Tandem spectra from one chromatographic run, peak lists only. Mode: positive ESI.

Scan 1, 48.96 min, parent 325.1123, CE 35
1. 307.037	229
2. 289.050	951
3. 287.235	47
4. 279.060	32
5. 270.945	332
6. 269.226	717
7. 268.156	1000
8. 258.788	204
9. 253.037	95
10. 250.082	23
11. 247.294	22
12. 235.105	22
13. 229.249	23
14. 212.087	23
15. 144.932	58

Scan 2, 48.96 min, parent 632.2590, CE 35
1. 470.346	1000
2. 452.325	116

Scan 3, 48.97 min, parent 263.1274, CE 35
1. 245.065	1000
2. 235.146	50
3. 233.156	105
4. 227.234	104
5. 219.240	28
6. 216.983	83
7. 205.098	214
8. 203.120	147
9. 187.189	54
10. 184.995	27
11. 175.108	61
12. 166.992	130
13. 165.075	799
14. 149.107	22
15. 146.974	40
16. 123.067	62
17. 97.108	44

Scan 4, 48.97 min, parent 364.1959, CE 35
1. 355.224	24
2. 346.800	200
3. 346.120	83
4. 329.001	1000
5. 318.222	20
6. 310.968	95
7. 293.180	67
8. 274.210	32
9. 184.978	37

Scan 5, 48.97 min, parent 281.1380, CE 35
1. 272.061	115
2. 263.120	1000
3. 245.244	179
4. 242.213	55
5. 239.082	56
6. 235.043	313
7. 233.226	122
8. 228.139	25
9. 221.089	45
10. 219.072	45
11. 217.083	23
12. 209.143	20
13. 200.045	419
14. 193.035	27
15. 191.227	62
16. 174.889	22

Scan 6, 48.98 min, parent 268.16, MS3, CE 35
1. 252.207	65
2. 212.099	1000

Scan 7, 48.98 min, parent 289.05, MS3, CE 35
1. 261.246	1000
2. 253.375	398
3. 248.327	159
4. 229.114	142
5. 177.132	243

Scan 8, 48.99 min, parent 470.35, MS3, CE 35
1. 453.348	194
2. 452.531	75
3. 334.360	94
4. 308.300	1000
5. 291.374	97
6. 290.521	33
7. 234.232	95
8. 220.045	597
9. 218.930	55
10. 171.970	20
11. 163.087	89
12. 154.997	36

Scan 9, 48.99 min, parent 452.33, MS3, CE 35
1. 406.297	381
2. 381.740	93
3. 291.218	751
4. 290.300	825
5. 233.188	1000
6. 220.141	646
7. 219.062	275
8. 163.146	699

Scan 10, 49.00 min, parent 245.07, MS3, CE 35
1. 227.170	1000
2. 217.135	490
3. 209.195	225
4. 203.140	995
5. 201.155	366
6. 199.154	308
7. 189.024	137
8. 187.211	47
9. 185.316	126
10. 177.351	133
11. 175.163	368
12. 173.035	75
13. 162.907	89
14. 160.934	278
15. 146.939	67
16. 141.903	135
17. 116.626	51
18. 71.262	50

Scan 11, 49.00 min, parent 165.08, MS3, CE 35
1. 147.131	32
2. 123.074	1000

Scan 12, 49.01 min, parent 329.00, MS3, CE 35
1. 310.983	825
2. 262.779	816
3. 184.768	82
4. 166.976	1000
5. 149.073	35
6. 127.040	98
7. 108.858	89
8. 107.072	188
9. 96.921	321

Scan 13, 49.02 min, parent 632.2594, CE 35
1. 470.392	1000
2. 452.369	100

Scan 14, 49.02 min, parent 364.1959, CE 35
1. 355.148	23
2. 346.882	271
3. 346.099	162
4. 329.338	1000
5. 328.690	678
6. 318.275	80
7. 317.330	29
8. 311.156	120
9. 300.242	35
10. 293.320	61
11. 292.705	35
12. 280.297	21
13. 251.115	37
14. 185.007	178
15. 172.112	24
16. 133.124	34

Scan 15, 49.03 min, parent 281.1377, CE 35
1. 272.253	129
2. 264.233	71
3. 263.140	1000
4. 253.073	77
5. 251.056	147
6. 245.252	41
7. 239.304	90
8. 237.284	37
9. 234.972	214
10. 232.992	33
11. 223.077	34
12. 220.859	81
13. 219.079	25
14. 217.076	35
15. 199.975	380
16. 191.167	86
17. 171.083	26
18. 125.109	27

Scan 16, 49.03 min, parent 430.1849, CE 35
1. 412.227	85
2. 394.473	25
3. 377.062	28
4. 368.308	22
5. 326.158	399
6. 223.233	53
7. 190.045	1000
8. 171.979	81
9. 143.987	151

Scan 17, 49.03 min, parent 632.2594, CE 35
1. 615.498	58
2. 517.148	26
3. 477.796	35
4. 471.378	1000
5. 470.270	442
6. 453.420	90
7. 452.354	46
8. 346.853	26

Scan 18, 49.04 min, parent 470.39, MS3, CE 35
1. 453.389	219
2. 452.259	40
3. 308.354	1000
4. 291.185	162
5. 290.326	42
6. 237.057	73
7. 234.233	42
8. 220.169	551
9. 162.966	61

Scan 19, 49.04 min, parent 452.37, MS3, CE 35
1. 291.308	581
2. 290.292	309
3. 234.040	264
4. 233.352	795
5. 219.174	1000
6. 163.033	171

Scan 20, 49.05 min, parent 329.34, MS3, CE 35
1. 311.252	1000
2. 293.355	274
3. 262.909	757
4. 255.391	389
5. 167.051	271
6. 120.642	61

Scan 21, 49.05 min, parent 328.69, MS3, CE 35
1. 311.119	1000
2. 293.069	247

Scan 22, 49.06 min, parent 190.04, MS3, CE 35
1. 172.003	1000
2. 143.984	28

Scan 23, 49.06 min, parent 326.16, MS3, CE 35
1. 308.224	45
2. 280.209	1000
3. 262.449	28
4. 247.350	26
5. 189.798	36

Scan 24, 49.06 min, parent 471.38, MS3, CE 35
1. 454.488	551
2. 453.471	178
3. 309.242	638
4. 308.442	1000
5. 292.336	164
6. 219.964	760
7. 163.053	226

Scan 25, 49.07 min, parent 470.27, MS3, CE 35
1. 454.281	116
2. 453.207	74
3. 309.377	567
4. 308.161	1000
5. 291.342	178
6. 221.249	262
7. 220.195	330
8. 163.119	135

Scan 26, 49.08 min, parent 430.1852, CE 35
1. 421.268	20
2. 412.282	74
3. 326.109	395
4. 298.139	22
5. 223.163	45
6. 189.995	1000
7. 171.998	120
8. 162.050	25
9. 144.019	145

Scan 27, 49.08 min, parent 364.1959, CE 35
1. 355.109	23
2. 346.920	245
3. 346.188	234
4. 328.940	1000
5. 319.150	26
6. 311.155	118
7. 293.160	103
8. 228.234	37
9. 184.885	50

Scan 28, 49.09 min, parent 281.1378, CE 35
1. 272.220	267
2. 263.054	1000
3. 254.243	67
4. 253.065	29
5. 250.980	221
6. 239.141	29
7. 235.169	72
8. 233.106	42
9. 221.169	277
10. 200.120	320
11. 190.945	484

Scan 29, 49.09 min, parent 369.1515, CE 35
1. 360.422	87
2. 352.198	188
3. 351.243	1000
4. 339.305	55
5. 333.398	72
6. 323.293	32
7. 321.069	51
8. 315.179	48
9. 309.194	400
10. 295.310	71
11. 279.138	895
12. 265.331	53
13. 251.211	49
14. 249.234	54
15. 208.978	71
16. 207.102	243
17. 189.056	28
18. 184.955	42

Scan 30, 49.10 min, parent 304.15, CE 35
1. 295.299	401
2. 286.984	320
3. 286.318	986
4. 269.255	548
5. 268.158	21
6. 262.970	32
7. 262.132	39
8. 259.747	154
9. 255.024	105
10. 244.199	130
11. 237.138	1000
12. 232.052	76
13. 220.056	162
14. 192.815	87
15. 184.884	39
16. 111.091	67

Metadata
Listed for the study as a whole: food metagenome, blank sample
Acquired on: LTQ-FT (Thermo Fisher Scientific)
This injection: organism: food metagenome; food: Honey
Dataset: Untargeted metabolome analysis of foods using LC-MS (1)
